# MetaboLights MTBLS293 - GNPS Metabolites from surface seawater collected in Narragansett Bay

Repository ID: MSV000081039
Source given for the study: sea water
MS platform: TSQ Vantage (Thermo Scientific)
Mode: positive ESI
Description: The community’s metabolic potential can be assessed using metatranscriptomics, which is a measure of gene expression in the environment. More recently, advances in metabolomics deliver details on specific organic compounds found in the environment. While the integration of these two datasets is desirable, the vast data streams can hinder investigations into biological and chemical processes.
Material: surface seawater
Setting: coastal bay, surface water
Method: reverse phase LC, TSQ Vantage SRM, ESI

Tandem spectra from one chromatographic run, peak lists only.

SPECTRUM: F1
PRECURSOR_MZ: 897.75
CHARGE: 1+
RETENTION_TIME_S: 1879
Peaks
319.22 20; 320.20 7;
321.27 22; 322.22 17;
599.59 8; 601.53 23;
613.64 21; 614.61 37;
615.45 37; 616.45 67;
617.33 6; 641.58 57;
642.55 100; 643.48 15;
762.51 4; 830.83 7;
839.39 6; 855.88 4

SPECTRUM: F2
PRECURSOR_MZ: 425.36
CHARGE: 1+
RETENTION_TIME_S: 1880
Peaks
256.80 3; 258.19 4;
300.38 2; 321.25 5;
339.38 3; 356.48 2;
357.12 53; 358.43 4;
369.22 3; 379.14 4;
383.21 2; 397.14 3;
398.22 6; 407.04 5;
407.80 5; 409.51 3;
411.57 4; 425.35 100

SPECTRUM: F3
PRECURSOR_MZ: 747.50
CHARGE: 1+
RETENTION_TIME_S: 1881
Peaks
402.59 18; 439.42 95;
453.31 15; 469.46 28;
470.11 15; 471.54 22;
492.26 14; 495.25 92;
519.32 36; 520.31 23;
521.40 27; 571.53 22;
637.04 16; 684.18 80;
689.30 100; 690.25 22;
691.44 21; 730.27 28

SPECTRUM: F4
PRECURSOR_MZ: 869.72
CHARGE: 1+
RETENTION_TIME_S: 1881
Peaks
319.24 26; 518.57 5;
543.40 6; 553.39 3;
579.39 6; 598.60 7;
613.45 100; 614.80 4;
667.02 6; 680.10 6;
734.55 7; 764.33 5;
765.94 4; 786.12 5;
802.14 5; 810.51 4;
834.38 12; 869.88 15

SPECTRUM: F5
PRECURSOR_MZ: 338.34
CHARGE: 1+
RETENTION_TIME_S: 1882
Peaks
120.89 4; 149.06 6;
163.19 3; 177.11 4;
191.12 4; 198.09 5;
212.21 6; 219.15 4;
226.21 7; 233.31 3;
240.19 6; 254.21 5;
256.18 41; 268.22 6;
282.22 3; 303.26 81;
321.22 100; 338.27 6

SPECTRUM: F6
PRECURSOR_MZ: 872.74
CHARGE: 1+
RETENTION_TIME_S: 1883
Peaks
319.48 4; 320.23 5;
321.38 2; 425.32 4;
614.61 3; 615.48 27;
616.34 3; 656.36 2;
709.89 2; 710.63 2;
734.47 2; 736.75 2;
750.67 2; 787.13 2;
814.91 1; 826.72 2;
855.00 2; 872.72 100

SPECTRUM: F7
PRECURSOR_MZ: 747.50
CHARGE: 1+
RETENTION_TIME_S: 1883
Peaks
249.28 2; 469.26 44;
489.34 3; 490.20 2;
499.46 6; 519.32 100;
588.68 2; 610.75 2;
630.77 4; 659.73 2;
665.29 3; 687.35 10;
689.67 3; 701.57 2;
729.54 4

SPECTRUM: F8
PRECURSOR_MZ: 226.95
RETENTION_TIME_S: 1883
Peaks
90.80 11; 158.88 100;
184.11 2; 227.18 4

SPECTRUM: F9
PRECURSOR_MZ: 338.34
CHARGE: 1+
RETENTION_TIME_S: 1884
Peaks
111.14 5; 121.04 6;
134.89 8; 163.02 9;
184.25 5; 185.12 5;
198.20 8; 226.23 6;
255.37 6; 256.25 47;
257.25 16; 268.25 7;
269.32 6; 282.29 5;
303.28 54; 304.28 77;
321.24 82; 322.25 100

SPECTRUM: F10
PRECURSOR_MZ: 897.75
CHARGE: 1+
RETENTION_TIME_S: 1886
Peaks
319.33 22; 320.30 3;
321.25 31; 599.38 5;
613.50 30; 614.66 6;
615.55 42; 616.45 3;
640.47 4; 641.52 100;
642.55 6; 762.78 3;
812.79 2; 829.60 3

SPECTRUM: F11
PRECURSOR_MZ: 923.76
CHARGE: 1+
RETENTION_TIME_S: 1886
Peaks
319.12 28; 320.05 4;
321.44 5; 505.09 3;
613.54 5; 625.43 4;
627.23 6; 627.83 5;
639.52 64; 640.58 20;
641.48 100; 651.68 8;
667.00 8; 667.57 4;
788.35 6; 856.48 6;
878.20 3; 923.74 6

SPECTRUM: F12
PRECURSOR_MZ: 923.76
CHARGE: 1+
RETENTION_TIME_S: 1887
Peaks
319.24 64; 320.24 26;
321.45 12; 538.40 13;
600.82 13; 628.56 23;
629.64 11; 639.03 14;
640.60 73; 641.59 100;
642.57 60; 652.88 34;
668.55 14; 788.45 16;
789.06 13; 809.38 11;
856.55 12; 865.57 13

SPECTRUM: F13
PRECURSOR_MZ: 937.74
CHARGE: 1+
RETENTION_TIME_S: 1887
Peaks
531.10 22; 589.18 14;
591.87 34; 639.59 16;
640.41 97; 641.64 56;
642.37 100; 653.33 33;
654.74 36; 656.55 70;
682.43 12; 683.52 14;
747.28 11; 819.51 18;
832.98 23; 879.47 11;
892.07 25; 892.64 14

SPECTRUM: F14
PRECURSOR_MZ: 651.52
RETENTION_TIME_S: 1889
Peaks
284.40 5; 339.22 11;
364.82 4; 395.45 19;
414.83 6; 446.76 10;
514.70 100; 515.38 6;
515.92 7; 532.85 7;
582.64 25; 583.19 19;
591.25 15; 592.34 13;
593.58 15; 633.32 12;
634.05 5; 651.51 62

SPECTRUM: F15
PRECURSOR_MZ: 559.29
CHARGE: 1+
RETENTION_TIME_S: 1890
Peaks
279.06 15; 326.91 18;
394.72 25; 407.34 23;
412.84 27; 422.43 20;
423.03 15; 425.51 17;
439.05 41; 490.76 19;
506.36 19; 513.48 40;
522.84 14; 540.05 35;
540.58 25; 541.35 43;
542.29 22; 559.64 100

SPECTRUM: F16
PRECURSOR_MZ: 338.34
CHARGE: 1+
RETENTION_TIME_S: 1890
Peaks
110.04 5; 134.97 4;
137.02 5; 149.16 6;
163.97 6; 213.24 6;
228.10 5; 234.21 4;
241.30 6; 256.19 8;
257.23 4; 269.39 5;
283.37 4; 303.25 5;
304.22 52; 305.29 55;
322.20 100; 323.25 89

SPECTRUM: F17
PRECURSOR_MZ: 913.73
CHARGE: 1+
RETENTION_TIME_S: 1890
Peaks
319.28 1; 521.07 2;
613.35 3; 614.58 7;
615.53 4; 616.26 2;
616.81 2; 627.54 2;
630.33 2; 630.91 4;
654.50 2; 655.63 5;
656.49 17; 657.57 3;
780.70 2; 833.16 2;
898.62 1; 913.68 100

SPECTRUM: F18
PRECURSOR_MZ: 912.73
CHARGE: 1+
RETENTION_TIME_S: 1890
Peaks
319.02 2; 375.38 1;
613.46 12; 614.49 4;
615.53 16; 627.39 2;
631.64 1; 640.41 1;
641.49 1; 654.47 1;
655.48 26; 656.58 2;
760.96 1; 776.73 2;
844.89 1; 851.75 2;
889.09 1; 912.65 100

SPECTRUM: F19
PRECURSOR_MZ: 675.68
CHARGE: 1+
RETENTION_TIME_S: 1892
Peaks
338.37 100; 376.30 6;
394.65 6; 470.58 8;
474.43 9; 503.41 10;
531.33 8; 541.55 8;
546.71 10; 549.07 5;
559.67 10; 593.55 6;
601.72 6; 615.48 27;
617.30 10; 629.34 5;
631.58 5; 632.39 8

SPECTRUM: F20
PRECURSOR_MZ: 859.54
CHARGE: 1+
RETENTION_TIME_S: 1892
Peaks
337.26 1; 469.26 4;
602.68 3; 631.33 62;
661.29 2; 671.43 3;
672.39 2; 697.61 2;
791.21 2; 799.53 2;
800.78 2; 823.23 2;
859.44 100

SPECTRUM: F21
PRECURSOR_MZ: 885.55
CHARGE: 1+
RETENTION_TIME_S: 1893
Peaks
405.24 3; 469.33 3;
495.46 5; 631.32 39;
657.31 100; 658.38 5;
723.39 6

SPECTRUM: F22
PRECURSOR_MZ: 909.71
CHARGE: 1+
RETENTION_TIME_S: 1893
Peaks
289.06 5; 319.18 5;
607.24 6; 611.96 7;
613.50 59; 614.43 100;
615.67 9; 626.66 5;
628.60 11; 631.56 4;
653.51 15; 654.63 64;
655.61 30; 774.89 9;
842.88 14; 851.43 7;
864.74 4; 866.68 4

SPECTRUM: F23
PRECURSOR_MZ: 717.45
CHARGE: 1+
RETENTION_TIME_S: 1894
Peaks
383.42 4; 402.81 3;
461.56 4; 481.31 6;
495.54 6; 513.90 5;
573.74 5; 580.80 4;
581.88 4; 597.68 6;
600.77 4; 648.54 5;
649.42 100; 650.04 7;
657.62 17; 671.28 50;
699.54 9; 717.43 8

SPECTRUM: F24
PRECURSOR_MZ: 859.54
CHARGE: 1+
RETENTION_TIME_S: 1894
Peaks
469.23 5; 631.35 100;
632.39 27; 697.48 3

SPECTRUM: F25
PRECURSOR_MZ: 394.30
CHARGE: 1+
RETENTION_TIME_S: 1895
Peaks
259.05 3; 273.07 4;
276.19 3; 281.06 33;
282.12 19; 283.15 4;
312.35 8; 321.92 5;
323.22 5; 326.75 3;
334.27 6; 335.16 4;
348.31 3; 353.06 4;
355.83 3; 366.62 13;
376.16 11; 394.41 100

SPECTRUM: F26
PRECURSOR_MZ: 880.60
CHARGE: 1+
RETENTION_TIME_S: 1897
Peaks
462.58 7; 541.00 15;
561.37 15; 572.40 11;
575.67 9; 579.28 10;
584.26 11; 607.55 32;
644.48 13; 711.76 8;
749.56 11; 799.29 8;
820.69 22; 821.33 33;
862.31 19; 863.16 8;
880.37 9; 880.95 100

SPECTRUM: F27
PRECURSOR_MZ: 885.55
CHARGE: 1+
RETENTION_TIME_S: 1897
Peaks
469.48 3; 495.36 2;
496.45 2; 631.37 18;
632.32 36; 657.34 42;
658.38 100; 659.34 4;
724.52 10

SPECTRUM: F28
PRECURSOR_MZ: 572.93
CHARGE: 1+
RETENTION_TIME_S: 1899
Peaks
233.10 3; 273.38 2;
294.22 3; 302.70 3;
316.86 50; 317.93 24;
318.89 100; 411.17 3;
436.78 8; 473.86 2;
490.15 2; 512.38 3;
537.13 3; 554.57 3;
555.23 2; 572.72 3;
573.31 8

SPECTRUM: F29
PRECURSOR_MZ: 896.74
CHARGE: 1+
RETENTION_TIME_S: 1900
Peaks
319.18 15; 577.54 2;
613.45 12; 639.41 31;
640.14 1; 734.32 1;
760.59 1; 896.61 100

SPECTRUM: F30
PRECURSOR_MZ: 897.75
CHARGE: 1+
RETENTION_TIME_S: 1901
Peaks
319.19 27; 320.33 12;
321.37 29; 322.17 9;
600.71 9; 601.37 9;
613.60 18; 614.54 45;
615.41 27; 616.50 40;
617.35 8; 641.55 69;
642.52 100; 643.50 12;
762.53 7; 831.93 7;
838.98 8; 839.65 6

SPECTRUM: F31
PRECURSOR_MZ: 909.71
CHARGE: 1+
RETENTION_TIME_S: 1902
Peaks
342.20 1; 357.09 1;
432.03 1; 611.32 1;
613.61 5; 614.58 1;
626.79 1; 651.80 1;
653.72 3; 729.58 1;
772.75 1; 789.28 1;
849.43 2; 851.39 1;
865.40 1; 873.22 1;
875.87 1; 909.62 100

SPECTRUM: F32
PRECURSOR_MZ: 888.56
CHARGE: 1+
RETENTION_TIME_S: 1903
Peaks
495.27 3; 497.24 4;
631.29 10; 632.38 26;
633.33 36; 657.35 18;
658.34 69; 659.41 100;
660.50 2; 724.41 3;
725.56 11; 888.47 95

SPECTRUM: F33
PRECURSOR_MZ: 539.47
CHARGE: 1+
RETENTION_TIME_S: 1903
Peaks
210.84 12; 229.18 15;
237.22 22; 255.21 11;
285.25 65; 294.07 8;
311.24 90; 399.45 8;
402.95 7; 413.01 12;
422.10 7; 470.96 8;
475.56 8; 479.36 7;
497.49 8; 521.37 100;
522.30 18; 539.53 30

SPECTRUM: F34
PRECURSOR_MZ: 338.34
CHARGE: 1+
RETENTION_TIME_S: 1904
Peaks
110.98 4; 135.10 3;
149.10 5; 163.04 5;
177.16 5; 184.11 3;
198.13 7; 205.22 6;
212.21 6; 226.15 6;
233.18 3; 240.23 7;
254.21 8; 256.22 35;
268.31 6; 303.25 88;
321.24 100; 338.22 8

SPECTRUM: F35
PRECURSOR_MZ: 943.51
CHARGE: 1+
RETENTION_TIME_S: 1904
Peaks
885.50 100; 886.54 5;
925.69 4

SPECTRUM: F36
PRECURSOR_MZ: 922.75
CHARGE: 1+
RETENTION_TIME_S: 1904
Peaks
319.25 9; 613.58 1;
625.52 2; 626.33 1;
639.48 51; 640.15 2;
640.67 2; 641.70 2;
665.69 1; 718.26 2;
786.80 2; 902.00 3;
922.69 100

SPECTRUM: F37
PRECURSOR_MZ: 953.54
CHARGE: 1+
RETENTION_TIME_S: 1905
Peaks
655.33 35; 657.66 15;
671.44 14; 677.27 8;
686.07 7; 693.47 4;
749.62 4; 811.39 4;
817.68 8; 827.56 5;
833.26 4; 870.23 4;
871.24 5; 885.70 6;
886.42 14; 893.53 8;
895.61 6; 953.71 100

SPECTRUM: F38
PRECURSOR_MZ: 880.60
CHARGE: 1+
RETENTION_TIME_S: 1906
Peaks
319.48 13; 331.09 14;
477.46 17; 539.15 14;
539.68 16; 545.42 14;
548.33 6; 585.24 30;
599.59 8; 607.78 9;
625.53 100; 635.78 6;
643.28 9; 703.20 19;
746.83 46; 802.21 6;
814.15 13; 828.56 11

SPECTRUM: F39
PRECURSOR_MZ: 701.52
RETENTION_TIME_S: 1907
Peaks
320.84 4; 337.57 5;
415.18 4; 423.14 4;
462.29 6; 463.64 4;
546.56 8; 557.12 12;
564.92 4; 581.56 9;
601.28 5; 615.21 3;
617.44 9; 642.25 5;
655.24 5; 673.58 11;
692.77 9; 701.61 100

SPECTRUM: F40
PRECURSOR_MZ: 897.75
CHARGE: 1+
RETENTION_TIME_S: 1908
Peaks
319.15 23; 321.20 24;
579.47 3; 599.51 5;
600.43 3; 613.41 30;
614.46 6; 615.36 46;
616.20 4; 639.69 2;
640.59 8; 641.49 100;
642.46 8; 695.06 2;
880.75 3

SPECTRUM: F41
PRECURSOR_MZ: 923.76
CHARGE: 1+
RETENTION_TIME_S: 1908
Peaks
318.72 6; 319.25 17;
320.22 5; 333.07 11;
430.53 5; 431.24 5;
601.50 4; 613.59 5;
627.42 5; 639.40 73;
640.58 8; 641.47 100;
642.27 5; 667.46 7;
670.32 4; 787.40 8;
906.64 5; 923.50 6

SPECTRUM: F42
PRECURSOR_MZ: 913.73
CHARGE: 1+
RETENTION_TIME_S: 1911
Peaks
542.73 1; 613.44 5;
614.66 4; 615.49 4;
616.51 6; 631.13 2;
633.23 1; 640.24 1;
644.63 1; 655.48 4;
656.58 10; 657.55 3;
658.33 9; 659.37 15;
776.82 1; 811.69 1;
845.03 1; 913.65 100

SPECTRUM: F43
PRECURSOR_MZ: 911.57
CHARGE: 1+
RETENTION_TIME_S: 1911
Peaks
495.30 4; 613.42 5;
615.47 9; 655.36 8;
657.33 100; 658.37 9;
749.46 4

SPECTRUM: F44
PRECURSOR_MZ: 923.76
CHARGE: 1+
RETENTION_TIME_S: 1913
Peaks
319.30 21; 320.22 21;
333.32 7; 539.06 6;
627.55 13; 629.42 12;
639.90 5; 640.55 78;
641.65 41; 642.58 100;
669.51 16; 721.87 10;
765.48 7; 809.19 13;
855.35 5; 856.35 8;
867.78 25; 897.39 7

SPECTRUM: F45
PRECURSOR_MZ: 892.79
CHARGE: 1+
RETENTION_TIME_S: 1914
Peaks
263.23 35; 342.31 20;
577.47 52; 593.28 58;
601.64 31; 611.45 23;
619.09 32; 619.64 28;
636.86 22; 696.77 31;
713.48 18; 771.66 30;
773.48 100; 833.12 96;
833.63 88; 835.51 35;
840.60 32; 875.85 61

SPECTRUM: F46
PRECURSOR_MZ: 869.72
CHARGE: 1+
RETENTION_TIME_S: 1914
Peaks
293.24 2; 319.22 51;
434.86 4; 462.80 3;
577.25 2; 587.53 4;
591.31 6; 598.91 3;
613.51 100; 615.49 3;
703.22 3; 734.27 6;
750.63 3; 832.34 2;
869.64 6

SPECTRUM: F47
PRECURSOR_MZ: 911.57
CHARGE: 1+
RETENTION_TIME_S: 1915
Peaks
347.11 1; 405.30 1;
495.37 3; 613.50 1;
614.43 2; 653.46 1;
654.40 2; 657.33 31;
657.91 1; 749.47 2;
911.55 100

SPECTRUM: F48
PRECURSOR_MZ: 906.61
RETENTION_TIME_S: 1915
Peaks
355.03 13; 428.67 6;
429.18 24; 601.60 3;
604.68 6; 605.45 3;
611.29 4; 632.64 3;
649.28 4; 702.48 4;
765.30 4; 785.35 9;
838.79 3; 845.65 14;
846.59 10; 860.44 6;
888.40 16; 906.46 100

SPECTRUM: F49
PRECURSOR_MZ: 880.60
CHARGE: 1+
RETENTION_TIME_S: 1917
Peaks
389.41 3; 577.32 5;
578.65 9; 579.61 7;
581.20 3; 583.29 4;
592.89 5; 599.59 4;
606.47 12; 627.41 4;
699.35 4; 817.42 4;
819.47 3; 820.43 19;
851.63 3; 862.55 9;
880.24 100; 880.74 29

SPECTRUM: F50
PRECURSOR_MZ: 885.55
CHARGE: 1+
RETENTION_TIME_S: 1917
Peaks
470.28 3; 495.30 4;
496.24 4; 631.29 21;
632.36 40; 657.37 48;
658.31 100; 723.51 3;
724.51 12

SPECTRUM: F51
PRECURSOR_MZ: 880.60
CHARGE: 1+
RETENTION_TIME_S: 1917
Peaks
490.20 17; 549.34 18;
575.69 42; 579.50 13;
580.73 21; 591.30 28;
597.37 16; 607.52 100;
623.58 25; 641.77 53;
645.20 12; 701.42 14;
719.84 13; 744.64 84;
812.62 16; 820.70 28;
821.40 61; 880.63 90

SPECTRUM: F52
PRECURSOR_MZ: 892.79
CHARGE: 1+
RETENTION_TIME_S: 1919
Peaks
577.75 1; 593.36 1;
617.23 2; 619.63 5;
635.50 4; 682.12 1;
726.35 5; 731.97 3;
733.58 1; 776.20 1;
802.87 1; 811.39 2;
824.39 3; 832.48 8;
845.69 4; 846.42 2;
875.39 3; 892.67 100

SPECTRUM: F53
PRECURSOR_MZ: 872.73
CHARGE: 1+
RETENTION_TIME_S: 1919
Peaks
319.24 2; 320.12 2;
321.19 13; 322.18 1;
427.03 2; 573.33 1;
613.57 1; 614.56 3;
615.46 36; 616.55 3;
700.26 2; 711.37 1;
735.33 1; 811.32 1;
812.92 1; 814.23 1;
826.55 1; 872.62 100

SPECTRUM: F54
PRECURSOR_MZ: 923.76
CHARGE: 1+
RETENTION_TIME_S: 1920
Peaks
319.17 3; 320.18 1;
617.60 1; 625.41 1;
626.44 1; 629.33 1;
639.44 6; 640.43 13;
641.47 2; 644.26 1;
651.44 1; 667.46 1;
786.41 1; 807.51 1;
838.89 1; 840.84 1;
863.52 3; 923.67 100

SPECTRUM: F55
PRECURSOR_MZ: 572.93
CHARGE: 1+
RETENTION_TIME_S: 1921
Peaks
233.32 2; 316.87 49;
317.97 26; 318.87 100;
345.97 3; 359.71 2;
362.29 2; 436.59 4;
504.69 2; 554.33 2

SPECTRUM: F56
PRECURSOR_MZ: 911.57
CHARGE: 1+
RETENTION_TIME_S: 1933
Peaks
495.39 2; 496.42 7;
657.31 100; 658.26 19;
749.60 6

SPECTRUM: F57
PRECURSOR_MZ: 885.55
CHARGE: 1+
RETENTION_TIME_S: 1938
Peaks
495.59 7; 496.56 12;
631.29 93; 657.35 100;
658.71 4; 723.50 31

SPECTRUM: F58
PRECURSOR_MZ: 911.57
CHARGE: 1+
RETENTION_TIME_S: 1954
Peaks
339.46 5; 496.35 11;
615.55 13; 629.45 5;
657.33 100; 658.54 10;
740.20 3; 749.65 16

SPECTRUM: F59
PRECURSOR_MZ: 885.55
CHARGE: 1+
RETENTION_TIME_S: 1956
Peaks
311.35 3; 627.26 4;
628.50 2; 631.37 7;
657.52 5; 885.33 100;
885.84 65

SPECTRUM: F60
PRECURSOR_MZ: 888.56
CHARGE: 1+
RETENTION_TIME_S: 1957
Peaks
633.24 23; 658.37 5;
659.40 29; 757.83 9;
888.57 100
